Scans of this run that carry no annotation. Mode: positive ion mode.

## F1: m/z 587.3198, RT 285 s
120.079 <33>; 129.103 <100>; 155.081 <39>; 199.109 <55>; 213.088 <24>; 224.104 <30>; 242.113 <40>; 483.275 <16>; 545.222 <20>; 558.014 <27>

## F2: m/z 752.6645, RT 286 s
120.082 <26>; 129.102 <100>; 136.075 <54>; 226.118 <31>; 227.103 <52>; 230.149 <44>; 233.164 <28>; 565.299 <32>; 566.294 <22>; 582.362 <22>

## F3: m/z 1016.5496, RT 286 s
129.102 <100>; 136.075 <41>; 183.150 <32>; 199.109 <34>; 216.134 <27>; 226.120 <32>; 227.103 <28>; 230.146 <31>; 355.164 <24>; 430.187 <53>

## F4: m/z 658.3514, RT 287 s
129.102 <100>; 155.080 <36>; 199.107 <50>; 213.086 <18>; 227.100 <54>; 242.115 <19>; 294.180 <29>; 341.140 <27>; 401.183 <23>; 419.194 <19>

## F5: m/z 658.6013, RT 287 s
110.069 <26>; 120.081 <28>; 129.102 <100>; 155.081 <43>; 199.107 <60>; 227.103 <47>; 242.111 <24>; 318.144 <39>; 398.163 <25>; 547.284 <29>

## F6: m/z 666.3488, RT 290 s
120.080 <14>; 129.100 <25>; 155.081 <11>; 199.106 <8>; 226.153 <9>; 227.100 <9>; 419.193 <9>; 539.999 <12>; 622.027 <100>; 623.028 <13>

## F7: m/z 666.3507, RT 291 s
120.080 <13>; 129.102 <17>; 136.078 <9>; 199.106 <10>; 213.088 <9>; 227.100 <8>; 540.007 <18>; 547.287 <9>; 622.025 <100>; 623.028 <11>

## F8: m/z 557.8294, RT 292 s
110.071 <73>; 129.102 <100>; 133.084 <81>; 136.075 <60>; 144.078 <80>; 166.090 <83>; 177.112 <95>; 187.151 <45>; 211.143 <83>; 221.134 <55>

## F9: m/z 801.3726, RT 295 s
129.102 <100>; 136.076 <28>; 155.083 <37>; 199.109 <25>; 227.102 <38>; 228.100 <21>; 233.165 <21>; 464.176 <20>; 547.275 <23>; 565.295 <28>

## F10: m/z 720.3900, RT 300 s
120.080 <40>; 129.102 <100>; 136.075 <84>; 169.132 <40>; 197.128 <30>; 199.104 <35>; 227.102 <53>; 233.164 <39>; 437.194 <33>; 565.298 <32>

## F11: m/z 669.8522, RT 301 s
129.102 <53>; 136.076 <27>; 147.113 <14>; 183.147 <18>; 227.101 <18>; 230.150 <19>; 242.185 <21>; 565.300 <19>; 622.027 <100>; 623.033 <34>

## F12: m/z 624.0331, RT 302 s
477.988 <5>; 540.005 <13>; 558.015 <5>; 622.029 <100>

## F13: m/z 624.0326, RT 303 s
393.969 <3>; 475.992 <3>; 477.988 <5>; 540.004 <11>; 558.015 <4>; 622.029 <100>

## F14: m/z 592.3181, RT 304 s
120.080 <36>; 129.102 <100>; 155.080 <29>; 199.108 <75>; 209.093 <27>; 213.085 <31>; 227.104 <49>; 242.114 <41>; 242.188 <32>; 356.140 <22>

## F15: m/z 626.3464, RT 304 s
133.086 <8>; 177.110 <7>; 477.995 <6>; 540.002 <6>; 541.008 <14>; 542.009 <5>; 622.026 <5>; 623.030 <100>; 624.031 <38>; 626.346 <7>

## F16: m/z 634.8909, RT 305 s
109.105 <22>; 110.074 <37>; 124.080 <51>; 129.102 <53>; 133.086 <100>; 146.093 <18>; 166.087 <33>; 177.111 <55>; 201.124 <55>; 550.261 <20>

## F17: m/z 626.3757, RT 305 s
102.067 <6>; 129.101 <5>; 133.084 <11>; 477.983 <6>; 541.008 <11>; 542.011 <6>; 560.018 <6>; 622.024 <8>; 623.029 <100>; 624.030 <38>

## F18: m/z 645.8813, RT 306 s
120.079 <21>; 133.086 <52>; 141.068 <18>; 144.079 <68>; 146.092 <22>; 177.112 <100>; 221.136 <21>; 243.119 <16>; 265.164 <30>; 644.013 <55>

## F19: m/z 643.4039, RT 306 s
102.066 <40>; 129.102 <47>; 133.088 <67>; 144.077 <42>; 168.097 <42>; 177.111 <100>; 188.101 <39>; 199.116 <40>; 213.092 <42>; 602.020 <67>

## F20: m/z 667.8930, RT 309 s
124.080 <8>; 129.099 <6>; 133.086 <13>; 144.077 <8>; 155.097 <6>; 177.111 <19>; 539.998 <7>; 622.026 <100>; 622.100 <9>; 623.027 <10>

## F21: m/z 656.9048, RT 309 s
95.959 <15>; 133.086 <100>; 134.086 <26>; 144.079 <24>; 177.110 <92>; 187.109 <16>; 262.140 <18>; 412.224 <18>; 539.322 <19>; 642.859 <18>

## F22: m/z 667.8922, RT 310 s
102.067 <12>; 133.086 <24>; 144.078 <9>; 146.093 <9>; 166.093 <8>; 177.112 <7>; 540.009 <10>; 558.021 <7>; 622.031 <100>; 623.028 <24>

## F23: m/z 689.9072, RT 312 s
129.100 <33>; 133.086 <100>; 144.079 <63>; 166.088 <65>; 177.113 <90>; 188.103 <31>; 221.136 <48>; 303.149 <33>; 540.003 <68>; 602.021 <56>

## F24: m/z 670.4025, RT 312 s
102.068 <32>; 129.103 <32>; 133.087 <38>; 146.095 <20>; 177.112 <27>; 188.100 <34>; 566.281 <21>; 602.029 <23>; 622.029 <100>; 623.032 <31>

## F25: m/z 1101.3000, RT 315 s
129.105 <48>; 169.137 <37>; 172.119 <24>; 212.107 <22>; 217.141 <100>; 233.137 <98>; 245.137 <29>; 261.131 <16>; 297.199 <19>; 324.163 <17>

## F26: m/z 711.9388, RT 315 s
110.073 <22>; 120.084 <40>; 129.105 <100>; 136.078 <32>; 149.077 <27>; 187.146 <24>; 240.139 <21>; 260.111 <37>; 300.124 <26>; 373.197 <23>

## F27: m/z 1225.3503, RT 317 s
129.108 <18>; 169.140 <14>; 172.122 <21>; 217.145 <100>; 218.148 <11>; 230.122 <10>; 233.140 <31>; 245.141 <27>; 297.204 <13>; 740.422 <15>

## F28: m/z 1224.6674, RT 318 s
129.104 <40>; 172.118 <31>; 212.107 <19>; 217.140 <100>; 218.143 <16>; 233.135 <25>; 245.134 <31>; 297.196 <18>; 325.192 <14>; 740.408 <16>

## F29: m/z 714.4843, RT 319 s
104.054 <35>; 110.073 <34>; 120.083 <39>; 129.105 <100>; 136.077 <47>; 187.147 <52>; 203.067 <36>; 215.140 <38>; 260.110 <57>; 373.193 <34>

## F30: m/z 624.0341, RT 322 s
477.989 <4>; 540.005 <11>; 558.016 <4>; 622.029 <100>

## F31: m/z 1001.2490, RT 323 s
129.102 <45>; 136.075 <22>; 172.115 <33>; 212.102 <19>; 217.136 <100>; 218.140 <18>; 233.131 <14>; 245.131 <33>; 297.191 <12>; 740.395 <12>

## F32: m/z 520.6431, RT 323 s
102.067 <100>; 124.079 <47>; 130.043 <16>; 131.070 <28>; 133.086 <53>; 146.092 <43>; 166.091 <36>; 177.113 <61>; 221.134 <16>; 436.184 <16>

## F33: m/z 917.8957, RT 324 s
129.102 <49>; 136.076 <26>; 169.097 <19>; 172.115 <36>; 212.102 <23>; 217.136 <100>; 223.106 <17>; 227.102 <19>; 233.131 <16>; 245.132 <22>

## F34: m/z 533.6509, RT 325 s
102.069 <24>; 122.066 <21>; 124.080 <58>; 133.086 <100>; 144.076 <15>; 146.090 <19>; 155.099 <19>; 166.092 <16>; 175.098 <15>; 177.110 <30>

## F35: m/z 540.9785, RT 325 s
102.068 <89>; 124.081 <50>; 133.086 <100>; 144.076 <31>; 155.102 <50>; 166.089 <33>; 168.105 <39>; 177.111 <92>; 190.121 <30>; 349.179 <28>

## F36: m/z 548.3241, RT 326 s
102.067 <47>; 124.081 <34>; 129.104 <17>; 133.086 <100>; 134.088 <14>; 144.077 <56>; 146.092 <36>; 155.099 <18>; 177.111 <67>; 221.138 <20>

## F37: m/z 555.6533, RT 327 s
102.068 <27>; 124.080 <35>; 133.085 <100>; 144.074 <20>; 166.086 <32>; 168.106 <15>; 177.112 <44>; 188.100 <24>; 221.137 <20>; 437.242 <14>

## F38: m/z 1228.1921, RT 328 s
129.102 <100>; 166.086 <52>; 174.056 <54>; 212.103 <81>; 223.106 <48>; 287.141 <64>; 297.193 <53>; 325.186 <62>; 329.182 <49>; 740.389 <55>

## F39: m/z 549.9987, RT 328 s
102.069 <22>; 124.078 <19>; 129.100 <13>; 133.086 <100>; 144.076 <17>; 155.098 <22>; 175.094 <16>; 177.111 <52>; 349.188 <24>; 548.045 <13>

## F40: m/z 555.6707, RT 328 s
102.069 <49>; 113.056 <28>; 124.079 <44>; 133.085 <100>; 144.075 <41>; 146.094 <28>; 152.054 <29>; 155.098 <32>; 177.110 <77>; 215.124 <33>

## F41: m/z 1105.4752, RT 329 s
129.102 <100>; 136.075 <50>; 200.137 <37>; 212.102 <44>; 217.137 <62>; 287.142 <34>; 297.190 <48>; 324.155 <39>; 325.186 <40>; 740.389 <48>

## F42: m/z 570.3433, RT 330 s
102.068 <23>; 124.081 <17>; 133.085 <77>; 134.089 <23>; 144.074 <17>; 155.102 <20>; 166.091 <16>; 177.112 <100>; 221.137 <23>; 481.254 <16>

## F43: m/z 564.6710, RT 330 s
102.069 <82>; 111.075 <16>; 124.081 <22>; 133.086 <100>; 134.089 <22>; 155.097 <25>; 177.114 <27>; 188.098 <14>; 213.089 <24>; 293.149 <14>

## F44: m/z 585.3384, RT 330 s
102.066 <38>; 124.080 <24>; 133.086 <98>; 138.032 <26>; 144.076 <46>; 166.088 <39>; 177.113 <100>; 221.138 <37>; 437.236 <32>; 558.013 <52>

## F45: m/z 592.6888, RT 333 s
102.066 <75>; 115.075 <18>; 133.085 <100>; 146.092 <26>; 155.100 <21>; 177.111 <72>; 178.113 <18>; 221.136 <21>; 228.174 <18>; 254.142 <18>

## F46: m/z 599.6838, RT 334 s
102.067 <40>; 120.080 <17>; 124.081 <21>; 133.085 <100>; 144.077 <19>; 146.092 <23>; 155.098 <21>; 166.089 <19>; 177.112 <61>; 221.138 <24>

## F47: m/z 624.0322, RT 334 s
393.969 <3>; 475.993 <3>; 477.988 <5>; 540.005 <11>; 558.015 <5>; 622.029 <100>

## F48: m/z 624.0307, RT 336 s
393.969 <3>; 475.991 <3>; 477.988 <4>; 540.005 <11>; 558.016 <3>; 622.029 <100>

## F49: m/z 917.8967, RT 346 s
129.102 <65>; 136.075 <41>; 172.114 <38>; 212.103 <21>; 215.138 <20>; 217.136 <100>; 218.139 <27>; 233.131 <19>; 245.130 <20>; 324.156 <25>

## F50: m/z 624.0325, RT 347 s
393.969 <4>; 455.986 <3>; 475.993 <4>; 477.987 <6>; 540.005 <14>; 558.014 <4>; 622.029 <100>

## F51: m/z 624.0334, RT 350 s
475.993 <3>; 477.988 <5>; 540.005 <11>; 558.015 <4>; 622.029 <100>

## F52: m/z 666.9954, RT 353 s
110.077 <4>; 152.052 <5>; 400.221 <4>; 455.992 <4>; 540.004 <17>; 558.015 <10>; 622.028 <100>; 622.155 <7>; 623.032 <16>; 624.074 <4>

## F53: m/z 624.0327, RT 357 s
393.970 <4>; 477.989 <5>; 540.005 <12>; 558.016 <4>; 622.029 <100>

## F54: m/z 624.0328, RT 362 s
393.970 <3>; 477.989 <5>; 540.005 <13>; 558.015 <5>; 622.029 <100>

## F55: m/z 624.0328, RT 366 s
393.969 <3>; 475.993 <4>; 477.989 <6>; 540.005 <13>; 558.016 <4>; 622.029 <100>

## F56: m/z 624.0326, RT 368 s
393.969 <3>; 475.991 <3>; 477.989 <5>; 540.005 <14>; 558.015 <4>; 622.029 <100>

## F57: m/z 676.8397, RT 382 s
104.053 <46>; 129.102 <25>; 159.090 <41>; 182.090 <23>; 187.114 <19>; 188.071 <69>; 205.097 <44>; 217.082 <24>; 245.095 <100>; 364.150 <19>

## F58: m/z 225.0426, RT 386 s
178.963 <5>; 191.001 <46>; 192.000 <15>; 192.996 <13>; 207.032 <38>; 208.032 <18>; 209.012 <44>; 210.012 <22>; 211.008 <14>; 225.042 <100>

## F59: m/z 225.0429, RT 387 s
191.001 <63>; 192.001 <24>; 192.998 <11>; 196.975 <6>; 207.032 <51>; 208.032 <20>; 209.011 <79>; 210.011 <24>; 211.007 <18>; 225.043 <100>

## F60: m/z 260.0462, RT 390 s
151.027 <15>; 174.050 <11>; 190.997 <19>; 192.003 <12>; 207.033 <36>; 208.034 <21>; 223.062 <11>; 225.042 <100>; 226.045 <21>; 227.035 <15>

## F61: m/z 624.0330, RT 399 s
393.969 <4>; 475.992 <3>; 477.989 <5>; 540.006 <12>; 558.016 <4>; 622.030 <100>

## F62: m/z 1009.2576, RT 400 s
120.082 <100>; 129.104 <45>; 216.100 <31>; 242.151 <21>; 259.109 <28>; 716.449 <18>; 772.989 <18>; 823.514 <29>; 824.015 <26>; 840.391 <19>

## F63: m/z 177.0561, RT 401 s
121.030 <24>; 122.032 <3>; 149.025 <100>; 150.028 <12>

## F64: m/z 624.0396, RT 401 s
475.996 <3>; 477.992 <5>; 540.009 <12>; 558.020 <4>; 622.035 <100>

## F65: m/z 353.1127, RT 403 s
121.004 <6>; 130.009 <10>; 149.022 <16>; 167.996 <21>; 177.001 <28>; 186.006 <49>; 195.012 <100>; 204.017 <33>; 209.027 <6>; 223.042 <15>

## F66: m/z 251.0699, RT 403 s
121.027 <15>; 148.965 <8>; 149.020 <100>; 150.024 <15>; 166.976 <12>; 179.991 <10>; 193.988 <16>; 195.008 <18>; 220.948 <10>; 238.957 <8>

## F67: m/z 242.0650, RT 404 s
111.996 <21>; 130.008 <65>; 139.013 <22>; 149.021 <100>; 150.022 <20>; 160.989 <20>; 186.005 <20>; 195.008 <62>; 204.016 <21>; 225.040 <25>

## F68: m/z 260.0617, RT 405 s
111.999 <22>; 130.010 <44>; 139.015 <39>; 149.022 <75>; 167.995 <35>; 177.002 <20>; 186.007 <50>; 195.011 <100>; 204.016 <41>; 225.041 <20>

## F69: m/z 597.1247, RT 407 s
233.013 <7>; 251.023 <14>; 269.032 <13>; 281.050 <54>; 282.053 <11>; 299.060 <100>; 300.062 <19>; 317.070 <20>; 318.075 <7>; 393.047 <9>

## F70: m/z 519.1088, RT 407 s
189.024 <31>; 207.033 <38>; 225.043 <36>; 233.012 <43>; 251.022 <100>; 269.035 <57>; 297.019 <42>; 315.031 <88>; 317.029 <27>; 333.043 <26>

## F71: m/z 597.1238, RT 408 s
225.042 <7>; 233.012 <8>; 251.022 <11>; 269.032 <10>; 281.049 <42>; 282.053 <10>; 299.059 <100>; 300.063 <15>; 317.070 <17>; 393.044 <16>

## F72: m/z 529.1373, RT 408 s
189.021 <17>; 207.031 <32>; 225.043 <24>; 233.011 <39>; 243.054 <17>; 251.023 <28>; 269.032 <57>; 307.048 <74>; 308.051 <16>; 325.058 <100>

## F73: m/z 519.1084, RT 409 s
189.021 <42>; 207.032 <46>; 225.042 <65>; 233.013 <60>; 251.023 <51>; 269.032 <100>; 297.020 <62>; 315.029 <70>; 317.024 <43>; 333.037 <89>

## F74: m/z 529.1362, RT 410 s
149.023 <21>; 189.021 <23>; 207.032 <25>; 225.042 <18>; 233.009 <31>; 251.021 <62>; 269.032 <59>; 307.048 <73>; 325.058 <100>; 326.059 <16>

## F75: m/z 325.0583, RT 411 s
149.024 <100>; 150.027 <20>; 177.056 <17>; 189.022 <18>; 204.956 <14>; 207.036 <33>; 222.964 <20>; 225.004 <24>; 225.041 <20>; 243.056 <17>

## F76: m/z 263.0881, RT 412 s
102.994 <19>; 121.005 <19>; 130.010 <38>; 139.016 <30>; 149.023 <34>; 167.997 <19>; 177.002 <21>; 186.007 <31>; 195.012 <100>; 204.017 <29>

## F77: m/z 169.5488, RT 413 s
93.991 <17>; 117.003 <15>; 130.010 <42>; 139.014 <31>; 144.994 <22>; 148.987 <18>; 149.024 <100>; 160.992 <29>; 163.007 <35>; 166.983 <25>

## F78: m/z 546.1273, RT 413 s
149.023 <50>; 215.057 <19>; 233.009 <20>; 243.050 <20>; 251.021 <30>; 279.031 <28>; 323.019 <20>; 324.037 <53>; 342.048 <100>; 343.048 <28>

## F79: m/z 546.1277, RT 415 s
149.022 <61>; 177.056 <38>; 207.031 <36>; 225.046 <35>; 233.010 <30>; 251.023 <35>; 269.031 <45>; 279.031 <34>; 324.040 <27>; 342.049 <100>

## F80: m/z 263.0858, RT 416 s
121.004 <20>; 130.010 <35>; 139.015 <26>; 149.023 <28>; 167.996 <14>; 177.003 <20>; 181.014 <13>; 186.006 <36>; 195.012 <100>; 204.017 <37>

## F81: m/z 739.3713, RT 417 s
110.072 <26>; 129.101 <32>; 136.075 <33>; 149.022 <28>; 159.091 <38>; 251.022 <23>; 299.059 <25>; 315.032 <36>; 517.281 <100>; 518.285 <44>

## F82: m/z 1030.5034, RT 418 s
147.113 <39>; 159.091 <100>; 233.163 <30>; 244.093 <27>; 245.094 <65>; 344.164 <45>; 347.227 <30>; 475.285 <32>; 542.223 <32>; 574.357 <28>

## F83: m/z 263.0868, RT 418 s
102.994 <25>; 111.999 <26>; 130.010 <45>; 139.015 <37>; 149.025 <25>; 172.008 <26>; 177.001 <30>; 186.006 <48>; 195.012 <100>; 204.017 <38>

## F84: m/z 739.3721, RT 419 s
110.071 <22>; 120.080 <28>; 129.103 <23>; 149.022 <22>; 187.069 <19>; 269.031 <32>; 315.028 <31>; 342.170 <19>; 517.281 <100>; 518.295 <39>

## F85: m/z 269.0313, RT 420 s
120.052 <7>; 121.029 <13>; 149.023 <100>; 175.983 <9>; 177.054 <8>; 195.000 <7>; 203.002 <11>; 222.954 <8>; 223.960 <7>; 238.964 <10>

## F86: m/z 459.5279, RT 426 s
149.023 <100>; 177.054 <94>; 178.057 <22>; 189.021 <26>; 223.098 <30>; 245.080 <27>; 269.033 <17>; 281.048 <23>; 299.057 <20>; 450.535 <18>

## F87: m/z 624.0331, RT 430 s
393.970 <4>; 475.992 <3>; 477.988 <5>; 540.005 <13>; 558.014 <4>; 622.029 <100>

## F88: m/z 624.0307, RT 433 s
393.970 <3>; 475.992 <4>; 477.987 <5>; 540.005 <14>; 558.015 <5>; 622.029 <100>

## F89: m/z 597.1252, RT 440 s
149.024 <18>; 233.012 <20>; 269.034 <23>; 281.048 <76>; 282.050 <21>; 299.059 <100>; 300.063 <26>; 317.069 <53>; 375.040 <32>; 393.043 <26>

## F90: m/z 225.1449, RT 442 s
121.029 <11>; 149.023 <100>; 150.026 <18>

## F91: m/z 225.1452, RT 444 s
121.029 <13>; 149.023 <100>; 150.026 <16>; 151.027 <3>

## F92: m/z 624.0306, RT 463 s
393.969 <4>; 455.986 <3>; 475.993 <4>; 477.988 <6>; 540.005 <15>; 558.014 <5>; 622.029 <100>

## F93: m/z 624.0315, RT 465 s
393.969 <4>; 475.992 <3>; 477.988 <5>; 540.005 <12>; 558.014 <4>; 622.029 <100>

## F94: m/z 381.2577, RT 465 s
121.031 <11>; 140.994 <15>; 171.062 <36>; 172.063 <11>; 173.077 <15>; 289.976 <10>; 300.933 <10>; 311.935 <11>; 379.135 <15>; 381.258 <100>

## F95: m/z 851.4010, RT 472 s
102.054 <12>; 120.082 <12>; 129.102 <18>; 136.076 <17>; 173.131 <12>; 200.136 <13>; 227.100 <13>; 437.192 <100>; 438.193 <22>; 618.312 <12>

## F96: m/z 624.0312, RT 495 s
475.994 <3>; 477.987 <5>; 540.005 <12>; 558.014 <4>; 622.029 <100>

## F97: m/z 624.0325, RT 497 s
393.970 <3>; 475.991 <4>; 477.988 <5>; 540.005 <12>; 558.015 <4>; 622.029 <100>

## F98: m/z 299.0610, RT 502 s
225.042 <78>; 248.987 <32>; 265.019 <100>; 266.021 <28>; 266.999 <87>; 281.050 <67>; 282.053 <36>; 283.030 <74>; 284.031 <44>; 299.061 <81>

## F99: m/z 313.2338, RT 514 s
207.031 <21>; 223.063 <20>; 225.042 <67>; 226.039 <17>; 227.024 <7>; 266.993 <8>; 281.047 <14>; 282.056 <6>; 300.057 <6>; 313.234 <100>

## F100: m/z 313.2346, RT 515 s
139.113 <6>; 207.031 <22>; 223.064 <15>; 225.043 <36>; 226.042 <13>; 227.020 <8>; 265.016 <7>; 299.064 <8>; 300.063 <7>; 313.234 <100>

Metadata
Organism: Homo sapiens
Instrument: maXis
Material: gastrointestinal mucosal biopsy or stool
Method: aqueous extract, maXis
Title: Human dataset
Accession: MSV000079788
